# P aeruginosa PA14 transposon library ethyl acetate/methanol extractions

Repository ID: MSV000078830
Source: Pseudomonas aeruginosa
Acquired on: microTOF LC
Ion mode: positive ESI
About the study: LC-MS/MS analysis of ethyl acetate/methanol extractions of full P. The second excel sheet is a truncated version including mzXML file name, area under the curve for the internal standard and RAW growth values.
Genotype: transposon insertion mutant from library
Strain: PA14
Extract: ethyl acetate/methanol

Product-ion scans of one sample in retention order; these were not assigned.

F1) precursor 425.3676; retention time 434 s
-----
mz[423.6827] = 3
mz[423.3275] = 100
mz[422.3518] = 5
mz[408.2923] = 5
mz[407.2893] = 22
mz[392.4475] = 5
mz[392.2708] = 7
mz[364.2116] = 5
mz[316.3083] = 6
mz[289.0143] = 4
mz[215.1323] = 10
mz[188.0709] = 7
mz[143.0769] = 6
-----

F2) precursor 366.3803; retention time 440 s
-----
mz[291.1104] = 5
mz[285.3029] = 38
mz[284.2937] = 100
mz[279.3137] = 8
mz[207.2134] = 7
mz[207.1308] = 6
mz[199.9115] = 6
-----

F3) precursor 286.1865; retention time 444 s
-----
mz[286.1827] = 88
mz[201.0717] = 5
mz[200.0718] = 15
mz[198.1203] = 8
mz[189.0779] = 16
mz[188.0756] = 23
mz[187.0576] = 12
mz[186.0574] = 100
mz[184.0635] = 6
mz[175.0676] = 20
mz[172.0730] = 6
mz[159.0730] = 9
mz[117.0722] = 6
mz[114.9646] = 5
-----

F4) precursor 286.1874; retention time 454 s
-----
mz[279.1445] = 7
mz[240.2441] = 6
mz[200.0746] = 9
mz[189.0773] = 11
mz[188.0766] = 11
mz[187.0589] = 15
mz[186.0574] = 100
mz[175.0632] = 41
mz[174.0771] = 7
mz[158.0682] = 8
mz[146.0620] = 14
mz[144.1084] = 8
mz[140.1497] = 8
mz[109.1028] = 7
-----

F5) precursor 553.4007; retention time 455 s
-----
mz[551.6334] = 19
mz[551.3400] = 5
mz[550.6146] = 8
mz[414.1164] = 7
mz[315.1704] = 16
mz[314.1889] = 24
mz[313.1841] = 100
mz[289.1899] = 5
mz[288.1936] = 4
mz[270.1917] = 4
mz[269.1720] = 8
mz[264.2071] = 5
mz[263.2007] = 11
mz[144.9896] = 7
-----

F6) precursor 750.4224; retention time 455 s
-----
mz[747.4491] = 6
mz[712.4013] = 8
mz[711.3905] = 21
mz[710.3892] = 59
mz[709.3824] = 100
mz[695.3478] = 10
mz[693.3402] = 12
mz[667.2506] = 6
mz[653.3309] = 6
mz[617.5251] = 6
mz[521.2162] = 6
mz[489.1876] = 6
mz[441.2930] = 6
mz[217.1138] = 7
-----

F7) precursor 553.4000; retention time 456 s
-----
mz[553.3965] = 12
mz[551.6310] = 11
mz[551.3683] = 12
mz[550.6320] = 34
mz[445.9648] = 6
mz[385.2221] = 8
mz[316.1846] = 7
mz[315.1882] = 8
mz[314.1855] = 6
mz[313.1805] = 100
mz[300.9480] = 7
mz[298.2300] = 7
mz[272.1605] = 10
mz[263.2032] = 11
-----

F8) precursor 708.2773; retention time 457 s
-----
mz[670.2374] = 15
mz[669.2350] = 58
mz[668.2407] = 47
mz[667.2386] = 100
mz[653.2170] = 10
mz[651.2072] = 19
mz[433.1205] = 7
mz[417.1123] = 8
mz[415.1133] = 8
mz[383.0854] = 13
mz[335.0381] = 8
mz[333.0610] = 9
mz[317.0437] = 6
mz[299.0283] = 8
-----

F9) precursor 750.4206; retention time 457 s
-----
mz[712.3817] = 21
mz[711.3874] = 33
mz[710.3843] = 26
mz[709.3827] = 100
mz[694.3519] = 10
mz[693.3388] = 12
mz[667.2462] = 15
mz[632.4190] = 6
mz[617.5101] = 8
mz[489.1787] = 7
mz[471.1577] = 7
mz[447.2713] = 6
mz[339.2928] = 6
mz[270.1035] = 6
-----

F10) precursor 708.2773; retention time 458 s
-----
mz[670.2352] = 12
mz[669.2333] = 49
mz[668.7509] = 5
mz[668.2390] = 27
mz[667.2410] = 100
mz[653.2031] = 11
mz[652.2146] = 5
mz[651.2086] = 22
mz[433.1221] = 6
mz[415.1101] = 9
mz[383.0860] = 16
mz[317.0354] = 14
mz[299.0295] = 8
mz[279.1250] = 6
-----

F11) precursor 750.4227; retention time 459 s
-----
mz[712.3784] = 11
mz[711.3795] = 53
mz[710.3925] = 69
mz[709.3811] = 100
mz[701.7662] = 7
mz[694.3300] = 6
mz[693.3505] = 9
mz[667.2361] = 13
mz[575.3448] = 6
mz[521.2164] = 5
mz[497.1281] = 5
mz[286.1739] = 6
mz[236.1031] = 6
mz[213.1091] = 5
-----

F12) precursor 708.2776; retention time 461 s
-----
mz[670.2325] = 12
mz[669.2343] = 27
mz[668.2422] = 25
mz[667.2386] = 100
mz[653.2086] = 9
mz[651.2222] = 15
mz[611.1766] = 7
mz[597.1835] = 6
mz[463.0491] = 7
mz[333.0562] = 8
mz[317.0503] = 7
mz[301.0234] = 7
mz[299.0358] = 10
mz[263.1309] = 7
-----

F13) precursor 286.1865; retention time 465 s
-----
mz[284.3201] = 19
mz[240.2343] = 18
mz[228.1311] = 16
mz[216.0970] = 19
mz[200.0747] = 27
mz[198.0962] = 17
mz[189.0694] = 17
mz[188.0736] = 61
mz[186.0571] = 100
mz[175.0667] = 61
mz[174.0520] = 29
mz[159.0726] = 19
mz[147.0692] = 27
mz[139.0579] = 14
-----

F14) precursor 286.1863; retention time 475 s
-----
mz[286.1876] = 100
mz[263.2789] = 10
mz[200.0681] = 12
mz[198.0897] = 8
mz[188.0705] = 10
mz[187.0652] = 10
mz[186.0587] = 63
mz[183.1763] = 11
mz[175.0663] = 22
mz[162.0632] = 10
mz[156.0783] = 8
mz[146.0602] = 16
mz[134.0620] = 10
mz[107.0700] = 9
-----

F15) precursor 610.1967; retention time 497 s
-----
mz[418.9958] = 17
mz[400.9863] = 17
mz[357.0755] = 29
mz[356.0696] = 32
mz[355.0756] = 100
mz[326.9745] = 19
mz[299.0623] = 83
mz[287.0178] = 15
mz[286.0072] = 21
mz[285.0141] = 85
mz[281.0583] = 22
mz[221.0846] = 49
mz[149.0470] = 20
mz[147.0730] = 21
-----

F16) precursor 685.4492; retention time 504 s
-----
mz[683.5330] = 48
mz[682.5471] = 54
mz[666.4602] = 44
mz[664.9802] = 51
mz[650.4652] = 67
mz[619.0739] = 67
mz[608.3965] = 63
mz[553.3452] = 86
mz[552.3406] = 100
mz[497.2827] = 81
mz[496.2760] = 90
mz[495.2788] = 44
mz[400.9793] = 52
mz[331.2054] = 57
-----

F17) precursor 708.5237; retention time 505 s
-----
mz[665.4655] = 11
mz[664.4577] = 20
mz[664.0930] = 12
mz[663.4567] = 38
mz[608.3963] = 19
mz[607.3926] = 100
mz[587.1454] = 6
mz[552.3398] = 36
mz[551.3263] = 24
mz[496.2714] = 14
mz[495.2651] = 57
mz[440.2069] = 10
mz[439.2026] = 34
mz[383.1386] = 11
-----

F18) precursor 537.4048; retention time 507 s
-----
mz[495.3955] = 100
-----

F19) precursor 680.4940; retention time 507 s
-----
mz[678.4240] = 5
mz[664.4600] = 15
mz[663.4543] = 22
mz[609.4019] = 12
mz[608.3986] = 36
mz[607.3893] = 66
mz[553.3327] = 9
mz[552.3311] = 36
mz[551.3289] = 100
mz[496.2716] = 36
mz[495.2706] = 90
mz[440.2059] = 13
mz[439.2025] = 57
mz[383.1358] = 26
-----

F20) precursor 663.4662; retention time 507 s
-----
mz[609.3909] = 9
mz[608.3976] = 8
mz[607.3875] = 24
mz[552.3380] = 27
mz[551.3358] = 60
mz[497.2776] = 8
mz[496.2665] = 14
mz[495.2630] = 100
mz[450.1333] = 10
mz[440.2026] = 20
mz[439.2049] = 28
mz[384.1440] = 7
mz[383.1460] = 7
mz[327.0835] = 9
-----

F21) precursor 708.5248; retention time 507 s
-----
mz[664.4576] = 18
mz[663.4561] = 30
mz[609.4055] = 7
mz[608.3905] = 43
mz[607.3920] = 81
mz[552.3349] = 26
mz[551.3259] = 63
mz[497.2718] = 10
mz[496.2679] = 31
mz[495.2655] = 100
mz[440.2057] = 16
mz[439.2026] = 42
mz[384.1109] = 8
mz[383.1383] = 20
-----

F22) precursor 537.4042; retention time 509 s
-----
mz[535.4405] = 13
mz[534.3297] = 14
mz[528.1649] = 34
mz[406.1646] = 16
mz[369.2075] = 100
mz[92.0030] = 21
-----

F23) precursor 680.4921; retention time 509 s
-----
mz[664.4590] = 11
mz[663.4545] = 20
mz[609.4081] = 4
mz[608.3924] = 24
mz[607.3889] = 56
mz[553.3387] = 4
mz[552.3311] = 19
mz[551.3293] = 66
mz[497.2757] = 6
mz[496.2688] = 24
mz[495.2650] = 100
mz[440.2084] = 13
mz[439.2048] = 54
mz[383.1416] = 15
-----

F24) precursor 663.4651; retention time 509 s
-----
mz[609.4059] = 10
mz[608.3937] = 12
mz[607.3985] = 31
mz[554.3347] = 9
mz[552.3402] = 21
mz[551.3282] = 54
mz[496.2742] = 27
mz[495.2648] = 100
mz[440.2126] = 8
mz[439.2025] = 61
mz[384.1628] = 11
mz[383.1438] = 42
mz[327.0882] = 8
mz[307.1154] = 9
-----

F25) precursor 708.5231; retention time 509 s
-----
mz[664.4588] = 16
mz[663.4543] = 24
mz[609.4114] = 10
mz[608.3900] = 35
mz[607.3920] = 56
mz[552.3324] = 38
mz[551.3360] = 89
mz[497.2739] = 8
mz[496.2736] = 36
mz[495.2694] = 100
mz[440.2120] = 12
mz[439.1982] = 50
mz[383.1503] = 15
mz[327.0797] = 15
-----

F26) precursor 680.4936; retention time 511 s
-----
mz[664.4634] = 11
mz[663.4496] = 12
mz[609.3950] = 6
mz[608.3998] = 16
mz[607.3918] = 62
mz[553.3296] = 6
mz[552.3305] = 16
mz[551.3285] = 64
mz[496.2654] = 33
mz[495.2637] = 100
mz[440.2064] = 15
mz[439.2055] = 79
mz[383.1382] = 22
mz[147.1214] = 7
-----

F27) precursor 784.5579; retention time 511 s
-----
mz[685.4429] = 7
mz[607.3878] = 7
mz[552.3389] = 7
mz[451.7963] = 8
mz[437.1901] = 7
mz[352.2446] = 11
mz[292.2641] = 9
mz[184.0800] = 10
mz[124.0907] = 10
mz[123.9629] = 6
mz[123.0969] = 36
mz[122.0990] = 100
mz[118.0807] = 10
mz[93.0572] = 9
-----

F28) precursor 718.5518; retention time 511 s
-----
mz[579.5192] = 6
mz[578.5215] = 37
mz[577.5172] = 100
mz[576.5286] = 9
mz[575.4907] = 6
mz[450.2937] = 7
mz[368.3462] = 6
mz[313.2686] = 12
mz[308.2884] = 6
mz[282.2854] = 10
mz[271.1822] = 7
mz[265.2548] = 30
mz[239.2366] = 10
mz[111.1154] = 12
-----

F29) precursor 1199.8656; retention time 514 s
-----
mz[686.4382] = 5
mz[685.4349] = 17
mz[539.3972] = 11
mz[538.3988] = 37
mz[537.3951] = 100
-----

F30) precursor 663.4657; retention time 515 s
-----
mz[663.4607] = 5
mz[608.4073] = 9
mz[607.3965] = 37
mz[552.3284] = 37
mz[551.3309] = 57
mz[529.7040] = 6
mz[497.2523] = 5
mz[496.2708] = 25
mz[495.2670] = 100
mz[440.2151] = 13
mz[439.2026] = 27
mz[384.1436] = 6
mz[383.1416] = 37
mz[327.0723] = 13
-----

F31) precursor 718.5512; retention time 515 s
-----
mz[580.5381] = 5
mz[579.5346] = 10
mz[578.5245] = 58
mz[577.5166] = 100
mz[393.2946] = 5
mz[339.2893] = 7
mz[313.2768] = 12
mz[308.3001] = 5
mz[283.2911] = 6
mz[282.2866] = 6
mz[239.2374] = 30
mz[205.2004] = 5
mz[147.1153] = 6
mz[121.0990] = 7
-----

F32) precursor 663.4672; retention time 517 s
-----
mz[607.3952] = 37
mz[553.3397] = 15
mz[552.3318] = 26
mz[551.3267] = 78
mz[497.2460] = 17
mz[497.0833] = 11
mz[496.2705] = 38
mz[495.2625] = 100
mz[440.2087] = 29
mz[439.2004] = 100
mz[384.1436] = 21
mz[383.1302] = 43
mz[327.0815] = 15
mz[235.0064] = 11
-----

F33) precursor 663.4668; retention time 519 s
-----
mz[608.3829] = 9
mz[607.3919] = 37
mz[553.3273] = 8
mz[552.3287] = 37
mz[551.3284] = 100
mz[496.2675] = 35
mz[495.2617] = 87
mz[440.2019] = 16
mz[439.2086] = 24
mz[383.1321] = 13
mz[363.1699] = 14
mz[327.0691] = 10
mz[269.8715] = 13
mz[91.0514] = 7
-----

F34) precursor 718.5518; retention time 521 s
-----
mz[579.5250] = 9
mz[578.5216] = 29
mz[577.5214] = 100
mz[314.2845] = 3
mz[313.2848] = 5
mz[308.2956] = 8
mz[265.2481] = 5
mz[248.2414] = 3
mz[239.2411] = 10
mz[206.0956] = 4
mz[149.1317] = 3
mz[97.0995] = 4
mz[95.0847] = 4
mz[83.0846] = 3
-----

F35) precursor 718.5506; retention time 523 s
-----
mz[579.5253] = 8
mz[578.5140] = 37
mz[577.5209] = 100
mz[339.2874] = 8
mz[313.2816] = 14
mz[284.2999] = 7
mz[282.2831] = 29
mz[265.2605] = 19
mz[221.2300] = 9
mz[183.1389] = 9
mz[165.1622] = 7
mz[123.1130] = 10
mz[84.0869] = 7
mz[81.0696] = 10
-----
